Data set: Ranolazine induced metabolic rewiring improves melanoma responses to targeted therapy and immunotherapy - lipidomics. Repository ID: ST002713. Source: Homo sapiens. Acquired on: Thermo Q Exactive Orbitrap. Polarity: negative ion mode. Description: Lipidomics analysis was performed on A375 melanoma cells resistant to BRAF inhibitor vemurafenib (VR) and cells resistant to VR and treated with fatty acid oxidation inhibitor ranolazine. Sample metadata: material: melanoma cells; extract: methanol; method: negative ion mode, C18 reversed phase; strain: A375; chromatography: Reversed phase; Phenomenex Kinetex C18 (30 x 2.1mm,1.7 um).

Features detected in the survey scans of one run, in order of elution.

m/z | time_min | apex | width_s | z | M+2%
329.2336 | 3.00 | 4.7e4 | 5 | - | -
537.4529 | 3.00 | 4.6e4 | 5 | - | -
157.0972 | 3.00 | 4.4e4 | 10 | - | -
491.2866 | 3.00 | 4.3e4 | 8 | - | -
337.3114 | 3.01 | 1.7e5 | 5 | - | -
593.5154 | 3.01 | 9.8e4 | 17 | - | -
221.3897 | 3.01 | 8.7e4 | 5 | - | -
581.5153 | 3.01 | 7.7e4 | 11 | - | -
365.1642 | 3.01 | 7.6e4 | 38 | - | -
387.1660 | 3.01 | 6.2e4 | 37 | - | -
451.3794 | 3.01 | 6.1e4 | 8 | - | -
271.1553 | 3.01 | 5.7e4 | 10 | - | -
515.2503 | 3.01 | 4.6e4 | 6 | - | -
195.1384 | 3.01 | 3.9e4 | 6 | - | -
685.5265 | 3.03 | 1.2e5 | 4 | 1 | -
1225.7429 | 3.03 | 1.2e5 | 5 | 1 | -
481.4629 | 3.03 | 6.6e4 | 11 | - | -
213.1128 | 3.03 | 5.2e4 | 39 | - | -
297.1531 | 3.03 | 4.6e4 | 8 | - | -
874.5531 | 3.04 | 1.7e5 | 7 | - | -
1038.6585 | 3.04 | 9.3e4 | 3 | - | -
479.4471 | 3.04 | 8.9e4 | 13 | - | -
148.0756 | 3.04 | 7.5e4 | 21 | - | -
269.1508 | 3.04 | 6.9e4 | 12 | - | -
947.5891 | 3.04 | 5.6e4 | 5 | - | -
745.5518 | 3.04 | 5.5e4 | 6 | - | -
245.1393 | 3.04 | 5.0e4 | 27 | - | -
493.4263 | 3.04 | 4.5e4 | 5 | - | -
824.5447 | 3.04 | 1.7e5 | 4 | 1 | -
1098.6791 | 3.04 | 1.5e5 | 3 | 1 | -
647.4661 | 3.04 | 1.4e5 | 3 | - | -
688.4958 | 3.04 | 6.4e4 | 5 | - | -
875.5641 | 3.06 | 1.7e5 | 7 | - | -
746.5356 | 3.06 | 1.4e5 | 5 | - | -
969.5656 | 3.06 | 1.3e5 | 6 | - | -
811.9630 | 3.06 | 1.3e5 | 6 | 2 | -
988.4893 | 3.06 | 8.8e4 | 5 | - | -
687.4983 | 3.06 | 7.3e4 | 6 | - | -
487.2550 | 3.06 | 7.0e4 | 16 | - | -
369.1922 | 3.06 | 6.7e4 | 29 | - | -
